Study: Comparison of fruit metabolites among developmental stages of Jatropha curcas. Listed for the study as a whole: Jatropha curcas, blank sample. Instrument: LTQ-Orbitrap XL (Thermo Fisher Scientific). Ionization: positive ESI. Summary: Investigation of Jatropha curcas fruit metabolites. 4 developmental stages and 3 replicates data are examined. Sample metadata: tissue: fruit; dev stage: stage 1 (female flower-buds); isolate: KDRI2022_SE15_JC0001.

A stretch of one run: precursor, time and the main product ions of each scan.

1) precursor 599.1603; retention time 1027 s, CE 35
581.101  10000
563.070  5020
545.156  474
478.949  380
461.278  320

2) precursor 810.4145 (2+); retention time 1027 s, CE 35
1221.522  773
1165.450  997
1164.467  1675
1065.540  662
994.402  460
801.850  1298
793.541  422
788.065  1384
736.722  10000
722.658  1086
680.533  2881
679.782  2487
666.531  874
665.814  517

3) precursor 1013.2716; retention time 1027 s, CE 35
866.906  5796
861.101  1637
845.076  1042
842.992  802
724.991  10000
724.353  1696
722.842  2092
715.054  649
707.049  703
578.978  1931
576.922  2930
435.003  2202
426.950  717
409.117  991

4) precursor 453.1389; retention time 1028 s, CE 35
435.024  8545
416.991  3088
399.114  1588
373.127  1747
355.166  498
349.073  820
331.017  1354
313.131  1019
306.971  2087
301.135  1257
285.163  10000
267.023  3540
249.090  900
139.059  684

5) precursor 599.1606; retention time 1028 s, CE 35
581.091  10000
563.073  4807
545.072  476
478.970  384
461.149  329

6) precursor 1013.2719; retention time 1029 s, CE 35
867.962  731
866.919  4746
860.975  1793
845.127  1047
843.155  747
724.989  10000
724.294  1345
722.909  2128
704.905  866
579.072  2036
576.911  2683
558.887  695
435.064  1865
409.080  911

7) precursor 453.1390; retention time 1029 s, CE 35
435.048  4021
416.975  2261
399.096  1008
373.018  1580
354.980  538
349.023  872
331.024  1340
313.127  974
307.064  2266
301.071  1270
289.141  526
285.074  10000
267.096  2874
249.100  598

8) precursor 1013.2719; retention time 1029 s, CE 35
867.949  1703
867.009  3977
866.377  841
860.939  1754
845.123  1182
726.001  2133
724.967  10000
724.341  2554
722.956  2463
707.024  787
579.034  1515
576.998  2930
434.959  1958
409.162  787

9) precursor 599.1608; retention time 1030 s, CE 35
581.027  10000
563.043  4758
545.127  525
479.058  325
461.186  305

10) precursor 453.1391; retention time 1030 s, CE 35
434.954  4739
416.974  2539
399.081  1185
372.999  1714
355.135  508
348.975  880
331.016  1309
313.157  1078
307.127  2162
301.117  1250
289.069  627
285.072  10000
267.027  3254
249.118  746

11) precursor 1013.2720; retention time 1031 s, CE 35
866.905  4946
861.081  1500
845.023  1052
843.081  833
724.884  10000
722.950  1545
706.994  671
705.014  657
579.078  1814
576.910  2499
559.043  585
435.159  1823
426.943  576
409.201  771

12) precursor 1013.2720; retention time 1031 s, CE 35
867.996  1364
867.024  3403
860.971  1490
845.108  668
726.071  1896
724.946  10000
724.167  1177
722.937  1810
707.056  582
579.017  1387
578.149  641
577.007  2837
434.990  1630
409.212  654

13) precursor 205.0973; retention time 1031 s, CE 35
188.041  10000

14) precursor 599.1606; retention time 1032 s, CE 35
581.069  10000
563.040  4883
545.085  508
478.958  384
461.127  356

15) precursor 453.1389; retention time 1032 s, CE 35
434.992  4912
417.021  2078
399.038  1101
381.080  542
372.999  1500
349.056  833
331.058  1301
313.177  1088
307.101  2196
301.109  1334
289.080  572
285.153  10000
267.132  2979
249.099  651

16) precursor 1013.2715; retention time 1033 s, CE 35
866.991  4231
861.010  1782
844.930  1232
843.102  889
724.966  10000
724.181  844
722.822  1830
706.960  555
579.053  2031
576.951  3015
558.987  608
434.973  2073
427.064  718
409.143  848

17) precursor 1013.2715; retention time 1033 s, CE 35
867.911  10000
866.896  6846
860.933  1733
846.278  1230
844.145  1549
842.967  1460
726.016  4033
724.994  3796
723.914  1332
723.045  2151
579.127  1447
577.908  1192
576.962  2325
435.203  1614

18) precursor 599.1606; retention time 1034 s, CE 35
581.072  10000
563.072  5024
545.076  552
479.082  355
461.101  351

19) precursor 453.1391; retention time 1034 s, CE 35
434.946  4739
416.994  2477
399.083  1153
372.943  1587
348.987  878
331.043  1338
313.072  919
307.054  1986
301.203  1193
289.038  633
285.035  10000
267.030  3115
249.133  645
139.113  499

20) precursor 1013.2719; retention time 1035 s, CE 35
866.854  5703
861.005  1895
845.077  971
843.068  975
724.974  10000
724.291  1238
722.856  2020
579.096  1609
578.450  768
576.928  2959
558.929  563
434.999  2448
426.995  569
409.118  760

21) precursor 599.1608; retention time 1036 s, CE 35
581.060  10000
563.093  5151
545.042  523
478.885  370
461.146  385

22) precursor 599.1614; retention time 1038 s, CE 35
581.103  10000
580.501  1161
563.051  5601
545.021  621
479.104  416
461.187  394

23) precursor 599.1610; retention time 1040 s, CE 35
581.043  10000
563.048  4866
545.138  604
479.060  333
461.127  429
452.924  383
447.158  1166
437.070  333
429.132  636
411.109  521

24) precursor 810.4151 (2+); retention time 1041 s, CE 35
1221.499  727
1165.472  1167
1164.399  1969
1065.359  930
801.856  1843
793.547  760
788.286  1813
737.530  2106
736.558  10000
722.418  922
680.511  3022
679.781  2932
666.541  827
665.764  701

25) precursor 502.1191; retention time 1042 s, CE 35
483.930  1103
466.871  869
448.740  478
314.909  10000
296.925  2200
296.266  334
279.051  673
171.027  975
153.082  478

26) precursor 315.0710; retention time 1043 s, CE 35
297.068  2308
279.079  388
171.098  1379
153.014  10000

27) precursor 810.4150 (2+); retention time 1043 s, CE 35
1222.540  1135
1221.540  1696
1165.479  1804
1164.436  3435
1065.389  1421
801.996  6836
788.160  2642
736.995  7812
736.367  10000
722.661  2378
680.495  4717
679.792  5254
666.450  1304
665.825  1405

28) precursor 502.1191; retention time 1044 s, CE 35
483.728  555
483.068  311
467.042  1197
448.922  396
315.000  10000
314.330  1946
297.040  2642
296.176  429
278.921  1044
171.039  1212
153.040  666

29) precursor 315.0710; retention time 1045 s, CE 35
297.021  2593
279.007  437
170.977  1460
153.022  10000

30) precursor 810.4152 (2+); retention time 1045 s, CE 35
1221.537  1621
1165.521  1724
1164.510  3604
1065.398  1329
802.171  5723
801.567  1747
788.306  2615
737.040  7476
736.386  10000
722.977  1514
680.497  3740
679.859  5005
666.523  1160
665.893  1362

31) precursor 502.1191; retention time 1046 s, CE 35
484.487  4534
467.152  861
314.929  10000
296.908  2292
278.971  845
171.029  1154
153.100  512

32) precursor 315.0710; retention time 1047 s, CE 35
297.002  2693
279.132  524
171.009  1405
153.046  10000

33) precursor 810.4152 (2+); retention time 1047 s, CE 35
1221.544  1407
1165.490  1699
1164.442  3337
1065.403  1536
802.547  1625
801.816  5776
793.134  1080
788.052  2369
737.023  7642
736.339  10000
722.610  2644
680.915  1121
680.032  8545
666.081  2605

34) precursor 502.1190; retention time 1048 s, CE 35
484.531  4961
483.324  466
467.090  867
448.928  313
314.933  10000
296.938  2156
295.983  309
278.895  798
171.012  1060
153.022  480

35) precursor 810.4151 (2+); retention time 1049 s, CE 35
1221.571  1102
1165.466  1608
1164.484  2683
1065.383  1147
801.744  2205
788.566  1620
787.859  1669
737.108  9932
736.375  10000
722.553  1997
680.494  4768
679.810  3940
666.590  1261
665.845  1111

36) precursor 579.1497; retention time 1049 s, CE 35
561.096  569
428.122  1614
426.993  10000
411.154  1172
410.172  1302
409.041  6533
303.126  764
301.073  1919
291.143  6001
289.018  2959
275.078  765
271.160  1002
259.126  634
247.095  2671

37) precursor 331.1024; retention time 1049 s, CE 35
313.012  10000
295.079  2032
277.049  3076
265.026  1180
247.136  334
235.067  3311
211.070  2915

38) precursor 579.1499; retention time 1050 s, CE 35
428.127  1473
426.916  10000
411.120  1237
410.102  1150
409.041  6157
303.145  795
301.022  2140
292.023  459
291.045  6001
289.058  2771
275.095  878
271.131  1033
259.119  573
247.112  2140

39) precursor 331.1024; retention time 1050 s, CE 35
312.966  10000
309.046  369
295.001  2229
277.058  2888
265.005  1390
247.079  331
235.068  3486
211.083  3154

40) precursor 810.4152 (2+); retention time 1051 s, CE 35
1221.602  742
1165.569  1089
1164.486  1742
1065.506  1012
801.836  1575
793.146  651
788.612  908
787.839  784
737.508  2302
736.542  10000
722.573  1260
680.543  2279
679.882  3276
666.036  1121

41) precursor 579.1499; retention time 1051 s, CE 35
453.968  955
428.055  10000
427.126  5562
412.192  1527
410.073  7134
409.098  3315
302.114  1511
301.167  1648
292.225  2822
291.171  3201
290.104  1700
289.059  1656
248.079  1611
247.108  2296

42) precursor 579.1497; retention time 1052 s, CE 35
561.006  531
428.087  1300
426.972  10000
411.177  1462
410.078  1038
409.044  6689
303.103  906
301.056  2031
291.054  6499
288.998  2996
275.057  942
271.073  1142
259.089  735
247.115  2291

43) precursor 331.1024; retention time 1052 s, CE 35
317.747  303
312.985  10000
309.217  644
295.005  2206
277.036  3054
264.987  1219
247.070  321
235.081  3191
211.165  3135

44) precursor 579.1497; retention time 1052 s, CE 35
428.017  1877
426.967  10000
411.147  1119
410.139  1425
409.043  5205
303.158  679
301.037  1389
292.116  850
291.105  6030
289.046  2847
275.073  657
271.084  1091
259.091  493
247.055  2324

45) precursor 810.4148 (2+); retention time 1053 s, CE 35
1221.510  1732
1165.502  2098
1164.467  3347
1065.491  1683
802.078  6880
788.523  1990
787.770  1094
737.017  8071
736.372  10000
722.599  2190
680.507  3794
679.807  6206
666.491  1301
665.775  1272

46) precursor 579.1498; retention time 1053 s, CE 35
452.982  501
428.128  1414
427.001  10000
411.129  1119
410.164  1274
409.056  6187
303.152  795
301.065  1844
291.039  5757
289.062  2820
275.103  963
271.070  1178
259.132  731
247.133  2235

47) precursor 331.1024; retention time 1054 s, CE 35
313.010  10000
309.206  701
295.038  2168
277.097  2942
264.992  1261
247.182  330
235.068  3306
211.060  2996

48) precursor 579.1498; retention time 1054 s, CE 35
428.008  2075
426.996  10000
411.173  1239
410.136  1373
409.064  5493
303.078  779
301.053  1670
292.195  705
291.133  6147
290.186  691
289.053  2576
274.978  635
271.121  1003
247.082  2466

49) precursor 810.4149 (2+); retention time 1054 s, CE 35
1222.503  562
1221.444  819
1165.517  1047
1164.496  2000
1065.448  744
801.943  3696
793.223  480
788.105  1453
736.634  10000
722.594  1176
680.503  2329
679.842  3188
666.530  720
665.846  840

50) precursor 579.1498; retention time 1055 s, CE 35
428.137  1361
426.969  10000
411.172  1183
410.083  1038
409.068  6079
303.140  740
301.107  1777
292.121  507
291.050  5615
289.024  2817
275.125  800
271.103  1039
259.066  638
247.120  2507

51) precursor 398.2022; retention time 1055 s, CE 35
381.012  933
312.802  1830
294.939  10000
294.241  1466
259.003  1570
248.894  2393
230.972  2400
218.979  5781
213.069  722
200.991  2479
183.053  1049
180.892  1031
162.984  3286
144.950  807

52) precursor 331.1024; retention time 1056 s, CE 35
317.798  339
314.035  361
313.001  10000
309.152  858
295.026  2141
277.142  2869
265.025  1276
247.130  328
235.104  3552
211.108  3271

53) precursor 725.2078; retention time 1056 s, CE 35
578.947  8481
572.981  1686
555.014  2206
437.131  1581
434.993  10000
427.065  1794
417.112  1990
411.117  1027
409.165  1050
375.107  1611
313.167  931
289.048  7554
285.066  898
271.161  2383

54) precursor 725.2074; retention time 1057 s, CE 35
707.120  1066
578.977  8989
573.164  1232
555.068  2786
437.073  2000
435.019  10000
427.110  2202
417.058  2173
411.124  914
409.066  1013
375.231  2350
313.164  999
289.018  8062
271.142  2673

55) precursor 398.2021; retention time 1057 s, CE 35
380.933  1052
312.939  1179
294.880  10000
276.972  737
258.842  1532
249.017  2068
231.126  2175
219.015  6528
213.095  685
200.993  2505
183.062  1146
165.197  585
162.908  3135
145.017  688

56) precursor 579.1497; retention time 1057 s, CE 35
560.971  569
428.103  1779
426.950  10000
411.127  1278
410.066  1116
409.049  6528
303.061  806
301.123  1671
291.098  6411
288.998  3079
275.163  1035
271.141  1192
259.096  699
247.100  2411

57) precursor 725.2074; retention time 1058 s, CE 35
706.859  1232
578.982  5059
572.977  3472
555.073  4055
536.968  831
437.125  1686
434.984  10000
427.024  1473
417.159  2634
411.133  1262
375.131  3391
313.194  912
289.092  5552
271.090  1774

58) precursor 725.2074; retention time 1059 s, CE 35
706.881  1175
578.954  8545
572.952  1875
555.018  3015
437.073  1693
434.947  10000
427.005  2030
417.159  2316
411.119  1161
409.095  1326
375.217  2213
313.164  977
289.021  8096
271.032  2690

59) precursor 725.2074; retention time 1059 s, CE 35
580.024  1677
578.956  6689
572.995  1838
555.108  2139
436.980  1499
436.039  1833
434.952  10000
426.973  1937
416.981  2435
409.169  941
393.053  795
375.083  2168
289.043  7837
271.072  2389

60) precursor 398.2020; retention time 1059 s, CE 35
380.966  1183
374.916  945
312.851  1405
295.016  10000
277.017  780
258.815  2048
248.927  3416
230.930  2742
218.967  9043
213.031  925
200.996  3154
180.828  1530
163.077  3167
144.984  1102
